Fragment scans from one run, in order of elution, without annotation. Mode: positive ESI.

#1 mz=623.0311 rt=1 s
287.944|57; 289.944|93; 331.953|90; 351.959|89; 393.971|200
413.977|133; 415.971|155; 455.991|186; 475.996|211; 477.989|351
540.007|1000; 541.010|117; 558.019|308; 623.031|881

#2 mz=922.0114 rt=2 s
378.777|49; 921.999|1000

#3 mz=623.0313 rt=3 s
331.951|96; 351.958|108; 393.969|204; 413.977|161; 415.971|143
455.985|211; 457.982|53; 475.996|213; 477.990|358; 478.988|58
540.007|1000; 541.010|135; 558.016|258; 623.032|994

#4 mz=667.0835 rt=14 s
158.961|196; 191.076|1000; 192.085|111; 219.083|150; 226.951|865
242.925|339; 258.901|126; 327.046|311; 362.919|149; 430.883|78
430.920|100; 621.937|81; 622.027|839; 623.013|111

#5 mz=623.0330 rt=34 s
287.946|95; 289.941|92; 331.953|129; 351.959|73; 393.970|233
413.977|179; 415.968|146; 455.986|196; 475.994|248; 477.991|429
540.005|1000; 541.007|129; 558.015|333; 623.033|871

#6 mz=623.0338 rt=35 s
289.944|105; 331.950|132; 351.960|126; 393.972|215; 413.976|169
415.974|160; 455.988|216; 475.994|239; 477.992|493; 478.978|70
540.005|1000; 541.015|144; 558.017|362; 623.033|891

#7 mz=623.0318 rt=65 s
125.991|67; 289.943|78; 331.953|125; 351.958|96; 393.970|230
413.978|162; 415.973|127; 455.986|247; 475.992|233; 477.987|400
540.006|1000; 541.010|115; 558.018|308; 623.032|863

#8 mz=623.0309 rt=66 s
290.925|65; 331.951|127; 351.960|93; 393.970|236; 413.978|185
415.970|132; 455.985|191; 457.977|59; 475.993|243; 477.989|428
540.005|1000; 541.009|110; 558.016|342; 623.030|907

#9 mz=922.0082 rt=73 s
288.030|101; 298.070|56; 298.100|100; 300.104|62; 640.831|53
658.561|57; 677.987|120; 922.015|1000

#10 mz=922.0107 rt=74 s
423.018|42; 493.121|41; 570.079|41; 601.830|39; 621.990|41
677.982|56; 789.956|41; 922.013|1000

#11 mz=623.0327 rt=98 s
269.935|59; 289.942|84; 331.952|119; 351.961|76; 393.970|245
413.976|128; 415.973|134; 455.990|191; 475.995|214; 477.990|358
540.006|980; 541.005|106; 558.019|324; 623.032|1000

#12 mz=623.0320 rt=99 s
331.950|104; 351.953|92; 352.946|59; 393.969|243; 413.978|147
415.971|152; 455.987|162; 457.980|60; 475.994|215; 477.989|359
540.006|1000; 541.006|104; 558.016|363; 623.032|967

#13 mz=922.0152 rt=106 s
248.058|37; 301.148|39; 677.989|40; 789.988|48; 922.013|1000

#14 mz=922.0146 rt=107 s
451.160|49; 789.996|123; 914.657|51; 922.008|1000

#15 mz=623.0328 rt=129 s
289.944|75; 331.955|106; 351.963|75; 393.969|256; 413.975|184
415.973|168; 455.987|199; 457.982|78; 475.993|254; 477.989|399
540.005|1000; 541.008|125; 558.018|371; 623.033|907

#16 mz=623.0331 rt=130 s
289.948|76; 331.957|114; 351.958|104; 393.969|191; 413.975|134
415.971|126; 455.984|181; 457.987|69; 475.995|214; 477.991|398
540.005|1000; 541.011|114; 558.017|351; 623.031|987

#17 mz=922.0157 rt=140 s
302.041|55; 462.057|55; 545.625|61; 593.920|55; 597.996|69
874.175|66; 922.013|1000

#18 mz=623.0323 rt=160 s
289.942|89; 331.953|107; 351.958|103; 393.972|197; 413.977|158
415.970|174; 455.986|239; 475.992|259; 477.988|397; 478.987|72
540.006|1000; 541.010|102; 558.019|393; 623.034|935

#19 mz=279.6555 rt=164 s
103.052|71; 108.043|271; 120.081|312; 124.085|505; 156.010|595
157.018|67; 157.108|61; 186.034|87; 204.043|1000; 205.044|143
206.044|63; 213.113|188; 228.181|77; 256.179|61

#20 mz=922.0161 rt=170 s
204.096|62; 211.133|70; 292.139|57; 301.065|116; 302.069|57
381.224|56; 428.188|75; 455.105|61; 462.151|54; 545.141|61
607.208|65; 610.262|57; 793.182|56; 922.018|1000

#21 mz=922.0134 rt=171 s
116.069|53; 184.141|53; 301.077|67; 375.168|62; 399.186|101
518.123|52; 555.162|52; 607.614|49; 610.224|57; 644.004|57
677.152|50; 750.198|51; 918.429|52; 922.002|1000

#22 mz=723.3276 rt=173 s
199.110|429; 200.111|80; 227.102|620; 228.109|135; 229.121|243
251.102|385; 279.105|261; 280.086|115; 310.144|88; 344.103|120
344.180|1000; 345.194|130; 362.115|76; 445.205|87

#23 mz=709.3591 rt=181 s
136.075|377; 146.057|77; 175.088|92; 185.164|138; 213.151|161
219.064|78; 237.089|497; 272.151|103; 316.133|198; 334.140|1000
335.141|303; 391.181|93; 441.151|80; 497.206|153

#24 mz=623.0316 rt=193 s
125.990|77; 289.942|74; 331.956|143; 351.956|100; 393.971|318
413.978|164; 415.973|125; 455.988|218; 475.995|250; 477.989|481
540.007|1000; 541.010|147; 558.016|351; 623.032|914

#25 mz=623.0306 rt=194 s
289.944|104; 331.952|138; 351.959|92; 353.958|72; 393.969|253
413.975|131; 415.971|151; 455.989|208; 475.994|216; 477.990|417
540.005|1000; 541.008|131; 558.017|376; 623.033|889

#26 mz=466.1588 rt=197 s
176.102|49; 203.058|137; 223.048|42; 224.015|69; 234.124|46
235.039|170; 249.051|51; 263.113|59; 270.099|51; 273.091|96
291.047|69; 291.106|1000; 292.108|150; 332.172|44

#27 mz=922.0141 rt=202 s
244.145|53; 290.050|62; 313.203|72; 359.159|55; 407.738|58
423.172|55; 459.089|56; 664.644|60; 677.972|64; 730.234|54
789.998|112; 790.982|61; 922.015|1000

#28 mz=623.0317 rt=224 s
289.941|66; 331.954|145; 351.956|100; 393.967|254; 413.976|186
415.973|138; 455.989|220; 457.986|86; 475.992|205; 477.990|387
540.004|1000; 541.010|127; 558.020|305; 623.032|905

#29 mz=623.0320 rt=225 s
287.949|69; 289.945|93; 331.951|115; 351.960|84; 393.968|252
413.974|156; 415.974|135; 455.985|227; 475.994|258; 477.989|410
540.006|1000; 541.008|154; 558.018|343; 623.032|865

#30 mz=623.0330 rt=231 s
289.946|63; 331.953|116; 351.960|88; 393.970|241; 413.973|142
415.974|154; 455.988|260; 457.983|75; 475.992|180; 477.990|384
540.005|1000; 541.009|133; 558.017|385; 623.032|932

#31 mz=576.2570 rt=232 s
148.006|20; 183.107|22; 277.151|23; 362.185|22; 412.246|21
463.168|21; 492.246|22; 504.212|21; 522.221|22; 554.232|20
570.237|22; 573.276|21; 574.244|26; 576.257|1000

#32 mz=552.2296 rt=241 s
145.104|53; 148.003|135; 397.315|62; 411.243|70; 429.263|51
439.284|65; 482.237|54; 500.243|102; 534.225|228; 535.232|65
536.215|59; 536.272|105; 537.264|53; 552.232|1000

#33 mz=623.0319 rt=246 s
289.943|63; 331.955|124; 351.957|103; 393.970|220; 413.975|153
415.972|132; 455.988|198; 457.985|62; 475.992|222; 477.989|371
540.006|979; 541.011|123; 558.016|330; 623.032|1000

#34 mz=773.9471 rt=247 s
337.251|155; 338.256|40; 462.266|1000; 463.270|295; 464.268|85
480.276|435; 481.281|127; 498.287|274; 499.290|86; 516.298|105

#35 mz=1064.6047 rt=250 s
337.252|121; 462.266|1000; 463.270|300; 464.267|80; 480.276|644
481.279|189; 482.279|62; 498.287|490; 499.291|132; 516.297|218
517.299|70; 984.648|79; 985.651|48

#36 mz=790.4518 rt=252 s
337.251|171; 338.254|50; 462.265|1000; 463.269|316; 464.267|98
480.277|565; 481.281|180; 482.278|57; 498.287|344; 499.290|100
516.297|147; 517.301|44

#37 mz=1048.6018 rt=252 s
462.266|800; 463.270|232; 480.277|960; 481.280|318; 498.288|1000
499.292|332; 500.289|102; 516.298|748; 517.303|195; 984.650|233
985.656|152; 1031.594|303; 1032.595|216; 1033.598|101

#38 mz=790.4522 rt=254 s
337.252|168; 338.256|49; 462.266|1000; 463.270|279; 464.268|96
480.278|517; 481.281|159; 482.278|49; 498.288|330; 499.290|97
516.299|157; 517.300|44

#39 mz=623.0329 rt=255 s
289.943|74; 331.952|104; 351.960|88; 393.971|252; 413.975|146
415.971|138; 455.989|191; 457.988|62; 475.995|235; 477.990|375
540.005|969; 541.007|129; 558.017|361; 623.032|1000

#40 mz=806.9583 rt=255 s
337.252|203; 397.309|163; 415.320|266; 416.325|85; 433.331|796
434.334|247; 451.342|90; 462.266|1000; 463.269|319; 464.270|92
480.276|412; 481.278|139; 498.289|206; 513.287|239

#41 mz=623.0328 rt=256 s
289.943|79; 331.953|115; 351.961|96; 393.970|240; 413.976|139
415.971|153; 455.988|208; 457.982|61; 475.993|214; 477.989|382
540.007|1000; 541.009|135; 558.017|364; 623.032|988

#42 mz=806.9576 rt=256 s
337.253|178; 397.308|161; 415.319|310; 433.330|736; 434.334|240
451.341|99; 462.265|1000; 463.271|277; 464.268|91; 480.276|467
481.279|114; 498.286|238; 513.286|236; 516.297|91

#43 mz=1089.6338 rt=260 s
462.268|470; 463.268|168; 480.277|252; 498.285|156; 502.296|576
503.301|171; 520.308|866; 521.310|279; 522.307|84; 538.318|1000
539.321|346; 540.320|99; 556.328|337; 574.339|143

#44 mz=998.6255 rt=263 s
377.283|99; 389.268|121; 502.298|750; 503.301|250; 504.300|73
520.308|1000; 521.312|333; 522.310|100; 538.318|964; 539.322|300
540.322|89; 556.329|266; 557.332|86; 574.340|143

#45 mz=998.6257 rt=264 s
377.283|113; 389.268|95; 502.297|797; 503.300|246; 504.301|78
520.308|1000; 521.312|342; 522.307|82; 538.318|892; 539.321|271
540.318|94; 556.328|224; 557.332|81; 574.340|117

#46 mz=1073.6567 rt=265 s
498.290|100; 502.302|293; 503.298|115; 520.307|490; 521.313|179
538.318|1000; 539.322|340; 540.319|109; 556.330|596; 557.333|252
574.342|581; 575.346|219; 576.345|102; 596.321|101

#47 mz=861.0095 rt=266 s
377.282|97; 502.299|732; 503.299|209; 504.305|57; 520.307|1000
521.312|335; 522.307|116; 538.320|995; 539.324|349; 540.323|112
556.327|314; 557.336|95; 574.341|159; 596.325|113

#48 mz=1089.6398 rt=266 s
462.266|365; 463.271|144; 480.278|277; 502.297|512; 503.305|200
520.307|916; 521.310|223; 538.318|1000; 539.316|297; 556.334|307
574.338|190; 596.321|292; 597.334|129; 618.305|145

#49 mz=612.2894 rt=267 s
147.993|49; 435.285|20; 436.293|27; 542.303|39; 543.300|25
560.296|51; 561.300|20; 569.249|41; 576.261|27; 578.317|23
594.270|74; 596.326|27; 610.267|32; 612.287|1000

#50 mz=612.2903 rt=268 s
148.004|64; 435.282|60; 516.197|32; 542.287|73; 560.305|78
569.248|143; 570.264|100; 571.220|48; 578.295|36; 594.275|78
595.269|44; 596.313|58; 610.280|86; 612.293|1000

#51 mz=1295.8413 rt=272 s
371.259|55; 372.261|47; 389.268|70; 407.276|57; 445.258|78
447.173|49; 447.271|1000; 448.277|272; 849.576|57; 850.581|80
871.423|56; 871.557|688; 872.560|363; 873.572|83

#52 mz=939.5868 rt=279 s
353.246|85; 371.257|47; 381.314|87; 389.267|48; 399.324|987
400.328|290; 417.334|1000; 418.338|287; 461.272|128; 479.280|369
480.285|112; 497.292|627; 498.295|182; 499.295|55

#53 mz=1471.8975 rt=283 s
399.324|113; 417.337|401; 418.336|114; 479.280|170; 497.292|1000
498.298|282; 499.293|75; 515.305|105; 533.315|168; 967.658|109
985.672|241; 986.667|148; 1065.625|202; 1066.627|134

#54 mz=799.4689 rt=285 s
381.312|75; 399.323|727; 400.329|212; 417.336|1000; 418.338|331
419.342|59; 435.346|44; 461.272|129; 479.280|401; 480.285|124
497.292|741; 498.293|214; 499.291|72; 533.312|48

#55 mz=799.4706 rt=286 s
399.326|743; 400.329|221; 417.336|1000; 418.338|310; 419.345|53
435.348|46; 461.267|98; 479.281|280; 480.285|98; 497.293|587
498.294|178; 499.296|43; 502.293|44; 515.304|41

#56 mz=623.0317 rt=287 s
289.943|73; 331.953|137; 351.960|82; 393.969|234; 413.977|154
415.973|120; 455.986|212; 457.980|65; 475.992|220; 477.991|394
540.006|983; 541.008|118; 558.016|353; 623.032|1000

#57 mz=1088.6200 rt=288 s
457.327|114; 475.339|300; 476.339|84; 502.296|345; 503.304|121
504.312|1000; 505.317|285; 522.323|614; 523.328|178; 540.335|269
541.341|92; 555.294|198; 558.346|119; 560.301|106

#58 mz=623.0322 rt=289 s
289.944|65; 331.953|123; 351.960|89; 393.970|212; 413.977|134
415.971|132; 455.989|198; 457.981|61; 475.992|207; 477.988|360
540.006|984; 541.009|119; 558.017|330; 623.033|1000

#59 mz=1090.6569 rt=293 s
379.297|58; 504.314|1000; 505.317|285; 506.313|93; 522.324|771
523.329|258; 524.327|74; 540.333|227; 541.329|50; 558.343|96

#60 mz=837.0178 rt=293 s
379.298|52; 504.313|1000; 505.315|355; 506.316|92; 522.322|726
523.328|254; 524.325|71; 540.334|209; 541.340|68; 558.348|74
580.328|128; 581.327|40

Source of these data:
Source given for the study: animalia
Instrument: maXis
Preparation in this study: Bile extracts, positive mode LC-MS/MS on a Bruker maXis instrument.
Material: bile
Method: positive mode LC-MS/MS, maXis
Data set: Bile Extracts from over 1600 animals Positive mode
